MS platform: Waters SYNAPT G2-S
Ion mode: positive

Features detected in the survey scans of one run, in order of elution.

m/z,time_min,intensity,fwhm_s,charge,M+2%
740.484,12.26,3.6e3,46,-,-
724.964,12.26,3.6e3,58,-,-
695.438,12.26,3.6e3,45,-,-
705.438,12.26,3.5e3,37,-,-
759.499,12.26,3.3e3,33,-,-
682.940,12.26,3.0e3,41,-,-
738.892,12.26,2.9e3,29,-,-
777.711,12.26,2.7e3,29,-,-
723.474,12.26,2.7e3,25,-,-
773.994,12.26,2.7e3,58,-,-
813.532,12.26,2.6e3,50,-,-
743.075,12.26,2.4e3,17,-,-
651.423,12.26,2.4e3,37,-,-
760.488,12.32,5.3e3,75,-,-
714.447,12.32,4.2e3,53,-,-
771.504,12.32,4.1e3,17,-,-
700.455,12.32,3.8e3,24,-,-
759.310,12.32,2.7e3,33,3,-
734.969,12.32,2.5e3,29,-,-
710.946,12.32,2.4e3,29,-,-
692.447,12.38,5.0e3,34,-,-
742.484,12.38,4.4e3,25,-,-
774.483,12.38,3.8e3,33,-,-
733.976,12.38,3.1e3,45,-,-
667.419,12.38,2.8e3,17,-,-
733.285,12.38,2.5e3,29,-,-
738.474,12.46,5.0e3,46,-,-
804.518,12.46,3.0e3,46,-,-
834.525,12.46,2.8e3,21,-,-
741.974,12.46,2.8e3,37,-,-
684.430,12.46,2.5e3,54,-,-
816.528,12.52,4.9e3,58,-,-
704.439,12.52,4.1e3,21,-,-
773.483,12.52,3.9e3,75,-,-
701.451,12.52,3.7e3,21,-,-
711.443,12.52,3.3e3,29,-,-
814.524,12.52,3.2e3,24,-,-
838.544,12.52,3.1e3,66,-,-
752.499,12.52,3.1e3,87,-,-
716.795,12.52,2.8e3,29,-,-
740.578,12.52,2.5e3,21,-,-
736.462,12.52,2.4e3,24,-,-
709.462,12.60,4.3e3,51,-,-
827.534,12.60,3.9e3,41,-,-
687.433,12.60,3.6e3,46,-,-
776.485,12.60,3.6e3,41,-,-
740.985,12.60,2.3e3,29,-,-
737.869,12.60,2.2e3,24,-,-
744.482,12.66,4.6e3,53,2,-
703.450,12.66,4.4e3,25,-,-
811.524,12.66,3.8e3,29,-,-
810.519,12.66,3.6e3,37,-,-
712.456,12.66,3.2e3,41,2,-
680.437,12.66,2.3e3,34,-,-
720.466,12.74,5.1e3,41,-,-
812.522,12.74,4.7e3,29,-,-
710.460,12.74,4.4e3,46,-,-
711.468,12.74,4.3e3,34,-,-
711.305,12.74,4.3e3,21,-,-
784.510,12.74,4.2e3,46,-,-
755.491,12.74,3.8e3,29,2,-
695.448,12.74,3.6e3,75,2,-
690.444,12.74,3.2e3,21,-,-
785.495,12.74,2.9e3,29,-,-
726.802,12.74,2.6e3,34,-,-
760.478,12.74,2.3e3,25,-,-
795.526,12.74,2.1e3,29,-,-
757.493,12.80,4.6e3,91,2,-
806.519,12.80,4.3e3,24,-,-
791.512,12.80,4.1e3,66,-,-
737.481,12.80,3.6e3,29,-,-
781.512,12.80,2.9e3,37,-,-
790.519,12.80,2.7e3,29,-,-
709.793,12.80,2.6e3,41,-,-
726.972,12.80,2.0e3,29,-,-
830.538,12.86,3.5e3,46,1,-
763.502,12.86,2.5e3,29,-,-
773.509,12.86,2.5e3,37,-,-
691.434,12.94,3.2e3,25,-,-
752.466,12.94,2.2e3,29,-,-
725.350,12.94,2.1e3,29,-,-
795.506,13.00,3.7e3,46,-,-
770.504,13.00,3.7e3,37,-,-
718.472,13.09,3.2e3,29,-,-
764.496,13.14,3.1e3,71,-,-
783.514,13.14,3.0e3,37,-,-
170.097,13.23,3.8e3,112,-,-
807.518,13.23,3.6e3,33,-,-
792.499,13.23,3.5e3,59,-,-
758.475,13.35,5.3e3,72,-,-
806.500,13.35,3.6e3,29,-,-
108.962,13.58,4.6e3,20,-,-
109.969,13.58,3.2e3,17,-,-
755.617,13.58,3.2e3,13,-,-
246.862,13.58,2.4e3,17,-,-
125.965,13.58,1.8e3,20,-,-
115.980,13.58,1.6e3,20,-,-
133.064,13.58,1.3e3,17,-,-
230.867,13.64,7.0e2,24,-,-
258.862,13.64,6.3e2,43,-,-
184.885,13.72,4.4e3,20,-,-
156.890,13.72,3.8e3,15,-,-
197.916,13.72,1.8e3,28,-,-
273.855,13.72,1.3e3,17,-,-
291.864,13.72,1.1e3,40,-,-
239.889,13.72,1.0e3,24,-,-
225.911,13.72,8.1e2,12,-,-
200.858,13.72,7.3e2,15,-,-
138.962,13.72,5.2e2,20,-,-
133.928,13.78,4.0e3,17,-,-
111.968,13.83,2.4e3,48,-,-
242.891,13.83,7.1e2,33,-,-
293.855,13.83,7.0e2,32,-,-
173.078,13.83,5.8e2,40,-,-
263.888,13.83,3.7e2,16,-,-
172.977,13.91,1.6e3,43,-,-
258.886,13.91,1.6e3,65,-,-
135.992,13.91,1.4e3,43,-,-
295.836,13.91,7.6e2,33,-,-
140.068,13.91,5.9e2,16,-,-
110.961,13.91,5.3e2,48,-,-
277.868,13.91,4.6e2,32,-,-
408.787,13.91,4.1e2,28,-,-
131.971,13.91,3.9e2,41,-,-
142.966,13.97,2.0e3,60,-,-
262.857,13.97,1.7e3,40,1,-
217.859,13.97,1.2e3,40,-,-
411.757,13.97,8.2e2,45,-,-
303.882,13.97,7.7e2,36,-,-
193.930,13.97,6.9e2,40,-,-
145.930,13.97,6.4e2,36,-,-
160.950,13.97,5.4e2,40,-,-
402.806,13.97,4.7e2,43,-,-
136.463,13.97,4.5e2,28,-,-
385.838,13.97,4.0e2,53,-,-
363.787,13.97,3.8e2,20,-,-
201.887,14.05,1.0e3,43,-,-
247.893,14.05,9.6e2,53,-,-
151.945,14.05,5.3e2,40,-,-
179.990,14.05,4.0e2,48,-,-
280.867,14.05,3.5e2,25,-,-
189.866,14.05,3.4e2,49,-,-
180.425,14.05,3.2e2,28,-,-
172.862,14.11,7.7e2,63,-,-
206.948,14.11,6.1e2,45,-,-
168.924,14.11,5.6e2,45,-,-
185.894,14.11,4.8e2,60,-,-
174.937,14.11,4.6e2,53,-,-
201.865,14.11,3.7e2,35,-,-
196.411,14.11,3.3e2,36,-,-
294.840,14.11,3.0e2,33,-,-
339.830,14.11,2.9e2,48,-,-
171.421,14.11,2.9e2,33,-,-
308.868,14.11,2.7e2,40,-,-
116.927,14.11,2.6e2,40,-,-
348.886,14.19,7.9e2,53,-,-
246.894,14.19,7.4e2,36,-,-
463.718,14.19,6.9e2,48,-,-
210.407,14.19,5.0e2,28,-,-
132.955,14.19,4.3e2,56,-,-
156.966,14.19,3.6e2,48,-,-
124.966,14.19,3.0e2,41,-,-
182.932,14.19,2.9e2,20,-,-
174.877,14.19,2.9e2,51,-,-
355.804,14.19,2.9e2,28,-,-
278.850,14.19,2.8e2,36,-,-
413.766,14.19,2.4e2,36,-,-
337.840,14.24,2.9e2,28,-,-
380.839,14.24,2.5e2,36,-,-
126.462,14.24,2.2e2,36,-,-
105.963,14.24,2.2e2,28,-,-
185.929,14.30,5.7e2,28,-,-
210.942,14.30,5.2e2,16,-,-
253.851,14.30,3.6e2,40,-,-
297.840,14.30,3.5e2,32,-,-
221.893,14.30,3.2e2,32,-,-
267.134,14.30,2.1e2,20,-,-
373.808,14.30,2.0e2,36,-,-
322.871,14.38,6.5e2,44,-,-
305.864,14.38,5.3e2,61,-,-
228.889,14.38,5.2e2,56,-,-
260.888,14.38,4.1e2,28,-,-
169.906,14.38,4.0e2,48,-,-
125.443,14.38,3.4e2,56,-,-
329.828,14.38,2.9e2,35,-,-
277.873,14.38,2.5e2,40,-,-
226.392,14.38,2.2e2,25,-,-
385.830,14.44,7.1e2,36,-,-
210.923,14.44,2.1e2,40,-,-
246.898,14.52,5.5e2,21,-,-
361.805,14.52,4.8e2,25,-,-
123.950,14.52,3.1e2,31,-,-
232.866,14.52,2.0e2,28,-,-
336.821,14.65,3.6e2,40,-,-
445.803,14.65,2.9e2,43,-,-
311.916,14.71,3.1e2,20,-,-
404.825,14.71,1.8e2,28,-,-
